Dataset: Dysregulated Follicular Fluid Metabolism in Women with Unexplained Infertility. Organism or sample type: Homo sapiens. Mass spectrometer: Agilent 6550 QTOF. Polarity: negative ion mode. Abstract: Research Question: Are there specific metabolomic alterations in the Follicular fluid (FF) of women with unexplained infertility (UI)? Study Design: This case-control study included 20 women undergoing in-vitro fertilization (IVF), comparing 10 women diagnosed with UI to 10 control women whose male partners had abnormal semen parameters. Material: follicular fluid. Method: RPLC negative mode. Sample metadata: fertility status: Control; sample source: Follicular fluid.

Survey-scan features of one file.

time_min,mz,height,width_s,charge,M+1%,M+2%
17.37,179.836,2.6e3,72,-,-,-
17.37,148.978,1.6e3,18,-,-,-
17.37,152.879,9.3e2,20,-,-,-
17.37,136.859,7.9e2,34,-,-,-
17.37,262.976,7.6e2,10,-,-,-
17.37,139.950,7.3e2,17,-,-,-
17.37,238.990,7.1e2,31,-,-,-
17.37,124.887,6.9e2,34,-,-,-
17.37,299.822,6.6e2,19,-,-,-
17.37,268.793,6.5e2,47,-,-,-
17.37,136.911,5.7e2,12,-,-,-
17.37,226.988,5.6e2,15,-,-,-
17.37,145.985,5.1e2,13,-,-,-
17.38,178.971,2.7e3,28,-,-,-
17.38,166.946,1.1e3,19,-,-,-
17.38,246.961,1.1e3,20,-,-,-
17.38,224.842,1.0e3,21,-,-,-
17.38,165.991,9.9e2,21,-,-,-
17.38,267.838,8.2e2,13,-,-,-
17.38,217.843,7.6e2,22,-,-,-
17.38,186.909,7.2e2,10,-,-,-
17.38,121.984,6.2e2,16,-,-,-
17.38,149.975,6.2e2,10,-,-,-
17.38,210.992,6.1e2,7,-,-,-
17.38,144.984,5.8e2,15,-,-,-
17.38,106.987,4.5e2,19,-,-,-
17.38,182.877,4.4e2,13,-,-,-
17.38,312.908,4.0e2,19,-,-,-
17.38,175.978,3.6e2,10,-,-,-
17.40,280.932,1.1e3,5,-,-,-
17.40,138.952,1.1e3,9,-,-,-
17.40,209.827,8.0e2,32,-,-,-
17.40,136.977,5.3e2,12,-,-,-
17.40,188.907,4.2e2,12,-,-,-
17.40,227.837,4.1e2,5,-,-,-
17.42,158.915,2.7e3,24,-,-,-
17.42,222.843,2.1e3,17,-,-,-
17.42,158.888,1.4e3,33,-,-,-
17.42,165.834,7.3e2,39,-,-,-
17.42,116.946,6.9e2,20,-,-,-
17.42,134.985,5.8e2,12,-,-,-
17.42,278.937,5.7e2,12,-,-,-
17.42,171.013,5.4e2,22,-,-,-
17.42,148.887,5.2e2,16,-,-,-
17.42,306.926,4.6e2,10,-,-,-
17.42,204.820,3.8e2,13,-,-,-
17.43,170.939,3.7e3,29,-,-,-
17.43,132.916,3.0e3,25,-,-,-
17.43,207.830,2.0e3,52,-,-,-
17.43,134.913,1.8e3,27,-,-,-
17.43,122.979,1.8e3,18,-,-,-
17.43,186.950,1.8e3,16,-,-,-
17.43,122.889,1.6e3,19,-,-,-
17.43,208.896,1.5e3,31,-,-,-
17.43,150.883,1.2e3,52,-,-,-
17.43,262.851,1.1e3,20,-,-,-
17.43,296.943,1.1e3,27,-,-,-
17.43,130.920,1.1e3,29,-,-,-
17.43,108.984,8.4e2,30,-,-,-
17.43,149.979,8.0e2,15,-,-,-
17.43,256.944,7.8e2,8,-,-,-
17.43,248.915,6.4e2,10,-,-,-
17.43,185.952,6.3e2,15,-,-,-
17.43,124.957,6.3e2,13,-,-,-
17.43,226.953,4.9e2,12,-,-,-
17.43,232.876,3.9e2,8,-,-,-
17.43,191.988,3.6e2,6,-,-,-
17.43,123.004,3.4e2,7,-,-,-
17.43,203.837,2.9e2,10,-,-,-
17.45,168.943,3.9e3,26,-,-,-
17.45,200.956,2.8e3,24,-,-,-
17.45,210.944,1.2e3,29,-,-,-
17.45,152.874,7.3e2,12,-,-,-
17.45,262.974,6.9e2,13,-,-,-
17.45,306.931,6.7e2,34,-,-,-
17.45,227.879,6.3e2,11,-,-,-
17.45,256.761,6.0e2,46,-,-,-
17.45,126.877,5.6e2,17,-,-,-
17.45,238.929,4.8e2,16,-,-,-
17.45,167.833,4.8e2,9,-,-,-
17.45,173.835,3.9e2,14,-,-,-
17.45,254.979,3.7e2,7,-,-,-
17.48,144.941,1.8e3,26,-,-,-
17.48,157.951,5.2e2,29,-,-,-
17.48,348.880,4.5e2,7,-,-,-
17.48,118.940,3.5e2,9,-,-,-
17.50,218.924,2.3e3,33,-,-,-
17.50,259.808,2.1e3,37,-,-,-
17.50,228.952,1.3e3,21,-,-,-
17.50,159.854,9.9e2,31,-,-,-
17.50,216.922,7.9e2,14,-,-,-
17.50,258.812,6.1e2,30,-,-,-
17.50,256.813,6.0e2,14,-,-,-
17.52,192.926,3.4e3,32,1,17,-
17.52,154.954,2.5e3,31,-,-,-
17.52,236.930,1.4e3,17,-,-,-
17.52,256.948,9.0e2,16,-,-,-
17.52,204.952,7.4e2,40,-,-,-
17.52,312.872,6.1e2,8,-,-,-
17.52,126.951,5.8e2,25,-,-,-
